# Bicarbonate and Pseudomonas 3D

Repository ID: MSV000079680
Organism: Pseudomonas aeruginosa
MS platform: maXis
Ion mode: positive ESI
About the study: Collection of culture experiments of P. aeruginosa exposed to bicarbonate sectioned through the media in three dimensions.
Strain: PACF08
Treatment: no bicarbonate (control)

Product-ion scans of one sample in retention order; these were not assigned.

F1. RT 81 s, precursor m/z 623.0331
strong (>30%): 245.9363 290.8697 347.1916 416.9711 449.7714 461.1956 475.9926 477.9929 540.0142 621.1024

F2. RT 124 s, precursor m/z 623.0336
strong (>30%): 199.0850 205.0924 305.0534 354.9348 444.8824 455.9772 496.0006 540.0068 541.0173 623.0338

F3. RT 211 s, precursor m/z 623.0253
strong (>30%): 124.0382 263.1450 277.1532 282.1793 446.8427 471.8305 486.9890 491.2621 491.9187 623.0305

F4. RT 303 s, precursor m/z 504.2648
strong (>30%): 504.2648
medium (5-30%): 101.9641 267.1191 281.1462 283.0845 308.1158 337.1136 349.0941 468.2457 486.2591

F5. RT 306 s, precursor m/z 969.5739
strong (>30%): 969.5636
medium (5-30%): 237.1109 373.9980 466.3066 488.2980 506.2826 720.1672 792.6931 796.7388 967.0034

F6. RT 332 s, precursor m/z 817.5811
strong (>30%): 184.0694 355.2621 356.2601 373.2739
medium (5-30%): 337.2626 374.2792 465.2388 567.2155 698.3633 739.4507

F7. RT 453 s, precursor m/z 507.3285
strong (>30%): 507.3306
medium (5-30%): 80.0774 199.0990 200.1100 297.1720 309.2058 352.2735 363.2706 421.2197 451.1555

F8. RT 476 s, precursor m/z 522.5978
strong (>30%): 522.5943
medium (5-30%): 154.9448 164.9249 192.8797 212.9665 230.0904 292.2446 324.3253 347.1365 458.3958

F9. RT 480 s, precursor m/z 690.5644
strong (>30%): 392.3121 393.3166
medium (5-30%): 133.9288 321.2016 321.2437 321.2733 347.2532 363.2468 609.1429 687.4330

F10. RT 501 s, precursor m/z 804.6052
strong (>30%): 184.0721
medium (5-30%): 85.1042 117.0980 177.1088 185.0804 285.2910 311.1977 661.6201 667.2626 804.5970

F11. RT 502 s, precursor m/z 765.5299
strong (>30%): 184.0732 765.5341
medium (5-30%): 83.0846 253.7851 293.1730 341.2975 467.3764 485.1658 627.5338 644.2814

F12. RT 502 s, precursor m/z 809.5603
strong (>30%): 184.0746 809.5640
medium (5-30%): 185.0750 204.0945 212.1029 263.8580 316.1653 350.2692 519.2380 544.8616

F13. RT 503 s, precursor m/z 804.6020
strong (>30%): 184.0747
medium (5-30%): 133.0875 177.1160 264.2699 285.2748 321.2397 417.2556 515.2281 603.5804 663.6326

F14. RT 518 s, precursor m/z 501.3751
strong (>30%): 501.3743
medium (5-30%): 143.0792 197.0540 217.1261 238.0824 261.1142 266.9214 288.1574 319.2761 370.1221

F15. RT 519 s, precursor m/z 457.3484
strong (>30%): 457.3499
medium (5-30%): 95.0853 97.0295 127.1189 162.0616 212.1609 226.2143 301.1500 395.3135 415.2686

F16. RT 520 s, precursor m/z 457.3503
strong (>30%): 457.3509
medium (5-30%): 81.9057 101.0651 106.0858 178.1384 203.1783 211.1517 374.6716 392.3708 419.2356

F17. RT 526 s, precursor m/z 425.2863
strong (>30%): 324.3263 425.2892
medium (5-30%): 93.0712 111.0458 113.0975 184.0739 200.2056 250.9619 340.3589 360.1817

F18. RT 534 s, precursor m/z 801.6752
strong (>30%): 184.0744
medium (5-30%): 185.0793 264.2650 560.5010 590.5861 602.5786 603.5928 620.6003 621.6091 663.6064

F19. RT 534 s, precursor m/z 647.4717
strong (>30%): 647.4678
medium (5-30%): 105.0685 113.0912 168.0704 247.1662 324.1855 361.2312 377.2411 415.7341 433.3403

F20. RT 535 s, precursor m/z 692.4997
strong (>30%): 692.5010
medium (5-30%): 125.1297 126.0564 184.0735 298.2762 311.2047 377.2665 427.2354 551.5022 553.5023

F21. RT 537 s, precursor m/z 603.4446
strong (>30%): 603.4437
medium (5-30%): 110.0240 170.0892 321.2291 324.2215 337.3222 377.3047 386.2954 502.0709 517.3330

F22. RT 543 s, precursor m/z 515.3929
strong (>30%): 515.3933
medium (5-30%): 179.1081 192.0664 194.1463 217.0999 260.1710 290.1283 414.2284 470.2950 497.2193

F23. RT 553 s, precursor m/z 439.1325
strong (>30%): 85.1024 147.1233 186.0779 256.2134 312.3272 333.1659 399.2874 403.3611 437.2525 437.2969

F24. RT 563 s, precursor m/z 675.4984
strong (>30%): 675.4997
medium (5-30%): 101.0749 126.0987 151.1502 215.0599 316.2956 363.2398 417.3322 487.3480 553.0389

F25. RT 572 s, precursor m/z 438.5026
strong (>30%): 438.5038
medium (5-30%): 81.0702 105.0726 107.0840 177.0125 184.1090 186.2215 219.0399 221.1247 326.3016

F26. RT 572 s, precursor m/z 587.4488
strong (>30%): 587.4474
medium (5-30%): 116.0721 165.1174 184.0766 264.2552 281.1449 306.2035 307.2723 357.2077 387.3506

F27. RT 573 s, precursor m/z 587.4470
strong (>30%): 587.4473
medium (5-30%): 182.1241 194.2045 219.1107 225.1393 237.2215 252.1508 317.2480 361.3148 565.0623

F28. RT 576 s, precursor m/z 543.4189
strong (>30%): 543.4230
medium (5-30%): 107.9653 124.0869 154.9967 229.1595 242.1667 243.1855 289.1503 305.2443 478.4291

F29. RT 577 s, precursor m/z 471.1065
strong (>30%): 116.0524 172.1161
medium (5-30%): 95.0872 113.0616 207.1872 286.0327 312.1909 313.1435 468.5414 471.1021

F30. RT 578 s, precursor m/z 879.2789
strong (>30%): 471.1053 472.1089 473.1007
medium (5-30%): 133.0905 286.0860 305.9798 306.9769 474.1076 475.0991 689.6359

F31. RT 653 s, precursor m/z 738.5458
strong (>30%): 738.5458
medium (5-30%): 164.0115 184.0753 240.0833 283.2689 291.1583 296.1826 361.9989 601.5123 736.5513

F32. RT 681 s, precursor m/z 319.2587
strong (>30%): 79.0543 95.0872 97.0530 98.0602 131.0916 133.1077 157.0650 181.1515 221.1928 319.2619

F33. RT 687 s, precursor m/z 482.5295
strong (>30%): 482.5301
medium (5-30%): 97.1073 116.0559 163.0728 226.2565 254.2841 258.2754 439.1321 480.5017 480.5512

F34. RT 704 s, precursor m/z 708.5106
strong (>30%): 495.2656 551.3304 607.3877 608.3979 663.4515 664.4555
medium (5-30%): 184.0706 552.3333 665.4681 665.4793

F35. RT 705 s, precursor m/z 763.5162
strong (>30%): 184.0736
medium (5-30%): 101.0695 164.0287 184.1199 185.0810 328.0085 501.3985 760.5950 760.6355 761.6004

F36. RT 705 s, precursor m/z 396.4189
strong (>30%): 396.4225
medium (5-30%): 97.1014 107.0646 135.1070 172.1664 200.2049 322.2488 342.1069 379.3144 394.3475

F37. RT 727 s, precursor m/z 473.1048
strong (>30%): 172.1160 473.1048
medium (5-30%): 123.9497 247.0601 361.2807 470.4326 471.1072 471.3478 471.3753 471.4182

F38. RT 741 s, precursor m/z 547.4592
strong (>30%): 124.0863 175.0716 182.1885 227.0643 279.0927 427.2056 503.3575 544.4400 545.4484 545.4969

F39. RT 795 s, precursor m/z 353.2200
strong (>30%): 124.0873 148.0878 172.0880 230.1392
medium (5-30%): 149.0902 189.1133 254.1429 255.1457 295.1697 351.3418

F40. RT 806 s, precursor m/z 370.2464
strong (>30%): 124.0872
medium (5-30%): 88.0748 109.0980 112.1146 149.1094 162.1400 206.1396 261.9306 268.3293 328.8116
